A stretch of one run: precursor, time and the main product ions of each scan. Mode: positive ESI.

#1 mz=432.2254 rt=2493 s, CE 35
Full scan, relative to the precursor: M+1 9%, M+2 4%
(148.8753, 10)
(184.0325, 14)
(224.9005, 25)
(250.8676, 24)
(256.2653, 13)
(265.0716, 18)
(270.1172, 20)
(281.2176, 18)
(368.3494, 20)
(369.0828, 19)
(379.2923, 24)
(384.9901, 14)
(388.1942, 53)
(390.3149, 56)
(402.4608, 21)
(405.0675, 19)
(409.8121, 29)
(413.2691, 36)
(414.0811, 100)
(415.4108, 55)
(417.4523, 41)

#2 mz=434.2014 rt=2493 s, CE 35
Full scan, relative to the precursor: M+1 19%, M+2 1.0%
(178.0992, 4)
(189.0241, 4)
(228.2748, 11)
(241.0464, 9)
(254.9997, 4)
(272.0544, 7)
(284.0179, 4)
(287.0568, 8)
(296.0532, 10)
(297.1195, 9)
(315.0391, 16)
(317.1838, 5)
(347.0410, 4)
(370.3770, 9)
(375.3741, 6)
(391.1001, 4)
(392.0492, 20)
(393.1272, 4)
(404.1075, 9)
(408.3653, 8)
(418.1721, 12)
(419.3035, 100)

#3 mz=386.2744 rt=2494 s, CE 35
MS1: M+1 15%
(147.0329, 7)
(224.1656, 5)
(341.2127, 100)

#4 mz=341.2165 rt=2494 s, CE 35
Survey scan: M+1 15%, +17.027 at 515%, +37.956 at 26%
(102.9585, 67)
(103.9195, 21)
(131.1239, 6)
(133.0070, 52)
(134.0113, 36)
(137.0550, 7)
(146.9879, 100)
(147.9557, 94)
(165.9690, 3)
(175.0289, 5)
(177.1013, 22)
(178.1321, 44)
(190.9275, 19)
(193.0854, 7)
(194.1881, 7)
(208.9827, 8)
(209.9299, 6)
(217.0407, 6)
(220.8869, 6)
(222.2192, 11)
(228.1441, 4)
(234.8480, 9)
(236.2117, 6)
(253.0767, 14)
(254.1795, 58)
(260.1364, 6)
(266.2891, 4)
(282.1747, 8)
(291.7184, 6)
(297.1198, 9)
(298.1528, 34)
(310.1026, 9)
(314.2231, 9)
(324.0907, 38)
(327.2224, 3)
(328.0135, 5)

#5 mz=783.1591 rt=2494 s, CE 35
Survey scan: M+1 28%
(287.0315, 70)
(328.9935, 5)
(517.1802, 7)
(535.0410, 100)
(577.1075, 6)
(607.3691, 4)
(643.2512, 3)
(693.5121, 4)
(747.0538, 9)
(764.4271, 8)
(765.2698, 16)

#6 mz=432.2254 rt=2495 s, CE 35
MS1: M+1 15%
(124.8707, 11)
(149.9776, 7)
(179.0422, 5)
(184.1193, 29)
(207.0629, 17)
(230.9135, 10)
(252.1069, 13)
(282.1030, 11)
(283.1040, 9)
(300.2349, 18)
(300.8956, 10)
(305.2589, 9)
(306.3021, 13)
(358.3905, 5)
(360.1676, 12)
(369.2744, 9)
(374.1534, 12)
(377.9045, 12)
(379.0247, 100)
(382.7611, 26)
(386.1006, 28)
(387.2105, 16)
(388.2199, 15)
(396.4264, 23)
(397.1025, 51)
(413.6552, 19)
(414.3265, 68)
(414.9654, 7)
(422.9059, 18)

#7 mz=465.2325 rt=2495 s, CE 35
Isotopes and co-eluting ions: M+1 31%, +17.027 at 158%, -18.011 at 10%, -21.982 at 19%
(249.0964, 4)
(267.1591, 3)
(271.2336, 3)
(275.2156, 11)
(287.1610, 3)
(300.9928, 8)
(303.1708, 95)
(314.8427, 5)
(327.1782, 3)
(345.3251, 8)
(349.2661, 4)
(363.2302, 5)
(369.1930, 7)
(393.2570, 31)
(403.0312, 8)
(407.2728, 100)
(408.2775, 8)
(411.0804, 5)
(419.2117, 4)
(421.2347, 4)
(429.1938, 20)
(435.0669, 33)
(447.1607, 77)
(448.4284, 6)

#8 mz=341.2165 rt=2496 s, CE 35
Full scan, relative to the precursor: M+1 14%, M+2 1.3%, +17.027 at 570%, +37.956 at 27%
(103.0567, 71)
(133.0622, 48)
(134.0170, 38)
(146.9689, 100)
(148.0057, 80)
(176.8749, 41)
(178.0043, 39)
(191.0505, 9)
(191.8891, 12)
(206.9631, 4)
(208.2647, 4)
(209.1426, 11)
(221.0468, 10)
(222.1035, 11)
(235.9534, 15)
(253.2398, 20)
(254.2622, 48)
(260.3243, 7)
(265.2537, 10)
(266.1713, 17)
(280.3223, 4)
(293.7629, 6)
(296.2802, 4)
(297.0750, 6)
(298.1552, 22)
(301.3215, 4)
(310.1228, 21)
(315.2416, 3)
(324.1959, 41)
(325.1493, 6)
(325.9706, 8)
(332.7877, 15)

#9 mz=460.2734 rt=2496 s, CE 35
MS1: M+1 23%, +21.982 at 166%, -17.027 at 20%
(202.9625, 3)
(378.9671, 57)
(397.0632, 6)
(425.1753, 20)
(443.1177, 100)

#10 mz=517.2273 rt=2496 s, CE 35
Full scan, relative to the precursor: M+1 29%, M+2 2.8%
(179.0605, 4)
(206.0251, 6)
(208.9314, 3)
(222.9608, 6)
(272.1215, 4)
(320.8112, 3)
(327.3578, 4)
(332.8303, 3)
(336.1856, 3)
(343.1587, 21)
(344.2757, 11)
(348.9733, 4)
(356.3591, 20)
(365.1607, 5)
(366.1611, 4)
(372.2198, 6)
(385.0912, 40)
(386.1490, 100)
(389.1069, 9)
(409.3580, 5)
(416.9697, 5)
(424.2267, 4)
(434.4090, 4)
(457.3016, 3)
(459.9837, 3)
(464.7855, 10)
(473.1516, 15)
(474.3596, 4)
(484.3112, 3)
(494.0757, 4)
(499.7635, 16)
(500.4982, 28)
(501.4237, 8)
(508.9999, 6)

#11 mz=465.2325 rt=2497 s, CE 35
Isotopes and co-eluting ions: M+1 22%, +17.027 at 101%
(267.1053, 4)
(275.0284, 5)
(285.2049, 5)
(287.1095, 5)
(301.1734, 8)
(303.1821, 100)
(315.2530, 4)
(333.1282, 3)
(344.2905, 4)
(345.1644, 7)
(363.1192, 4)
(369.2731, 7)
(384.2010, 4)
(393.2403, 26)
(394.2973, 4)
(407.2799, 73)
(408.3065, 5)
(410.9555, 5)
(421.1162, 10)
(423.3862, 4)
(429.1171, 25)
(435.1556, 24)
(447.1370, 56)
(448.2754, 4)
(456.1840, 4)

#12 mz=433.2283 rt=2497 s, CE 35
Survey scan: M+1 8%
(144.8412, 9)
(151.8088, 7)
(171.0615, 8)
(184.9810, 13)
(186.8442, 18)
(188.9606, 10)
(207.1568, 21)
(215.2682, 23)
(229.1545, 26)
(252.1585, 15)
(254.2845, 15)
(269.1127, 17)
(271.2141, 48)
(281.1269, 19)
(292.0750, 7)
(295.2943, 16)
(299.3202, 7)
(301.0984, 5)
(303.8484, 10)
(317.3109, 45)
(324.0793, 10)
(330.2394, 9)
(345.2060, 15)
(348.8942, 19)
(350.3541, 44)
(351.8698, 56)
(357.4199, 15)
(366.3309, 14)
(380.1766, 14)
(389.2445, 22)
(401.1549, 40)
(403.1303, 6)
(405.4957, 42)
(410.8574, 65)
(415.1882, 100)

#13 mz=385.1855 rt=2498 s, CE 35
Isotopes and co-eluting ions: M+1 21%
(151.1768, 3)
(204.8822, 8)
(223.0200, 100)
(357.2964, 9)
(367.1194, 6)

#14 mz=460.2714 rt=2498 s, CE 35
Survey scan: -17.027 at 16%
(203.0802, 5)
(379.1456, 100)
(397.0372, 10)
(425.0927, 18)
(443.1400, 84)

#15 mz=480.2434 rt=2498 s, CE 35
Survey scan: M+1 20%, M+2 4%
(295.2001, 3)
(301.1838, 14)
(301.9955, 16)
(305.2343, 5)
(316.8838, 4)
(319.2029, 8)
(349.2061, 3)
(401.3383, 3)
(405.3852, 4)
(417.2149, 3)
(419.3956, 4)
(423.3866, 14)
(426.8401, 4)
(445.2105, 11)
(463.1384, 100)
(464.0732, 4)
(472.0433, 3)

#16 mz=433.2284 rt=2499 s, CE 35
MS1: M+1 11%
(173.2093, 12)
(187.1641, 67)
(244.8133, 35)
(247.1808, 24)
(269.2486, 26)
(271.2389, 34)
(317.1494, 96)
(329.3853, 15)
(330.1313, 73)
(336.3419, 15)
(343.2927, 44)
(359.3198, 36)
(369.1236, 26)
(379.9632, 15)
(385.1595, 41)
(397.2336, 11)
(401.1009, 36)
(404.4242, 22)
(405.3821, 31)
(413.4092, 31)
(415.1013, 100)
(415.8832, 47)
(417.8071, 32)
(424.1591, 12)

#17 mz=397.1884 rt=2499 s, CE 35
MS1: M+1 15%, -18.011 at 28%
(147.0050, 33)
(161.0861, 13)
(171.1014, 8)
(179.1135, 10)
(181.0565, 4)
(186.9942, 6)
(205.1031, 3)
(225.1880, 3)
(227.1269, 5)
(232.8463, 7)
(242.8893, 8)
(245.1355, 19)
(250.2595, 5)
(264.0630, 14)
(266.9224, 4)
(270.2580, 9)
(273.0777, 13)
(275.2722, 13)
(276.1646, 5)
(283.0518, 4)
(291.1381, 5)
(292.3461, 5)
(296.3058, 12)
(301.2972, 8)
(303.1124, 16)
(312.9816, 5)
(320.2068, 9)
(325.7759, 8)
(333.9213, 5)
(361.3608, 21)
(369.1551, 5)
(370.1830, 5)
(379.2615, 100)
(382.1924, 5)
(383.3984, 15)
(388.4467, 12)

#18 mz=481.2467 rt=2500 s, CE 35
(283.0857, 6)
(301.0143, 15)
(302.1986, 8)
(305.1920, 4)
(306.1903, 4)
(319.2075, 13)
(349.2627, 4)
(394.2797, 4)
(409.2210, 8)
(419.9484, 14)
(423.2979, 23)
(435.0190, 9)
(436.1997, 4)
(437.1324, 3)
(445.2574, 4)
(463.2061, 100)

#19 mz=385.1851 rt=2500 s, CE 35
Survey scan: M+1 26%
(205.1339, 4)
(223.0540, 100)

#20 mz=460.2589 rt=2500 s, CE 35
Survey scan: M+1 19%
(203.0248, 5)
(378.9889, 100)
(396.9163, 12)
(425.2322, 9)
(442.3479, 5)
(443.1631, 40)

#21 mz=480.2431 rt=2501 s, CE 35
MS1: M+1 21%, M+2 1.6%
(150.9086, 29)
(169.0915, 16)
(197.0453, 6)
(246.9225, 5)
(259.2564, 10)
(264.8356, 7)
(282.1151, 5)
(290.0439, 7)
(294.3693, 12)
(295.0757, 40)
(301.1359, 100)
(305.2120, 19)
(306.0543, 4)
(306.7394, 4)
(317.0770, 8)
(318.2608, 12)
(330.2570, 7)
(341.2653, 5)
(348.2100, 5)
(358.2129, 6)
(359.1332, 13)
(372.0550, 4)
(394.8506, 6)
(399.3888, 5)
(407.2569, 4)
(411.0320, 9)
(417.1471, 7)
(418.0508, 5)
(420.3904, 5)
(423.2925, 15)
(426.8934, 7)
(434.4695, 7)
(444.1785, 10)
(445.0400, 9)
(462.2986, 86)
(463.2157, 12)

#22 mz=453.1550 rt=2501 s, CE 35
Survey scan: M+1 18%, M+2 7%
(435.2114, 100)

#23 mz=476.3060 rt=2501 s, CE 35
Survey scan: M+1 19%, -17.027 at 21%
(385.2414, 11)
(459.2790, 100)

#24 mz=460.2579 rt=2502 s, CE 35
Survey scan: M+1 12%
(203.0808, 5)
(378.9824, 100)
(396.7887, 11)
(425.2849, 6)
(442.3907, 8)
(443.2439, 23)

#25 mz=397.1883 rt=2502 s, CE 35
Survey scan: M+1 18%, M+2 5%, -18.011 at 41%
(117.0377, 4)
(149.1531, 6)
(166.8739, 7)
(173.2022, 7)
(183.8815, 7)
(212.9371, 7)
(219.2561, 4)
(224.2076, 8)
(232.2248, 7)
(246.1042, 6)
(251.0904, 13)
(254.9294, 7)
(257.3190, 4)
(259.3003, 4)
(270.0054, 7)
(273.2072, 10)
(284.8182, 3)
(297.2811, 4)
(300.2187, 5)
(306.0092, 10)
(307.1606, 6)
(308.3078, 10)
(313.0513, 5)
(324.0256, 15)
(333.1930, 4)
(337.3687, 11)
(351.4113, 27)
(353.2348, 28)
(354.2496, 9)
(355.1694, 8)
(367.0580, 6)
(369.3351, 9)
(379.1040, 100)
(383.3064, 4)

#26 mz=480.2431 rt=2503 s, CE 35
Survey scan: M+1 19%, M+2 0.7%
(151.0675, 11)
(163.0802, 3)
(169.0624, 7)
(172.9009, 3)
(197.1875, 5)
(234.1100, 4)
(258.7800, 31)
(265.1888, 4)
(282.8264, 3)
(295.2014, 33)
(301.0164, 83)
(305.2938, 28)
(306.1996, 11)
(313.0790, 5)
(318.1122, 9)
(331.1154, 4)
(347.2224, 6)
(348.2971, 6)
(359.3306, 12)
(360.2459, 4)
(370.1461, 4)
(402.2748, 3)
(408.3428, 5)
(416.2119, 4)
(419.0661, 6)
(420.0769, 10)
(426.4598, 5)
(432.4788, 5)
(434.2563, 4)
(443.9456, 13)
(462.2158, 100)
(463.1720, 19)
(464.3571, 4)

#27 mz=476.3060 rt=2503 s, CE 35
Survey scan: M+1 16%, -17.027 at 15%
(385.1189, 8)
(459.1393, 100)

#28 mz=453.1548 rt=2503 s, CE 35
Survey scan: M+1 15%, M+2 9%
(435.1978, 100)

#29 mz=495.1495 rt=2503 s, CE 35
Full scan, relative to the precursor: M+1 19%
(175.1339, 4)
(229.1999, 3)
(247.0746, 38)
(332.8845, 7)
(335.1339, 5)
(347.1406, 4)
(392.2338, 3)
(413.9964, 5)
(433.2007, 5)
(437.3427, 7)
(441.5250, 3)
(451.3260, 11)
(458.9828, 16)
(477.1365, 100)
(485.7348, 3)

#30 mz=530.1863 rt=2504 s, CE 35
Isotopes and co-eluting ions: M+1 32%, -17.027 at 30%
(229.0998, 32)
(247.1569, 100)
(424.4184, 3)
(458.8098, 5)
(476.7018, 38)
(493.5823, 8)
(494.5434, 57)
(495.2166, 4)
(512.1218, 15)
(513.2042, 36)

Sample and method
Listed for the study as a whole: Petroselinum crispum, blank sample
Acquired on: LTQ-FT (Thermo Fisher Scientific)
This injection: organism: Petroselinum crispum; cultivar: Paramount; tissue: shoot; treatment: greenhouse grown
Dataset: LC-MS analysis of parsley
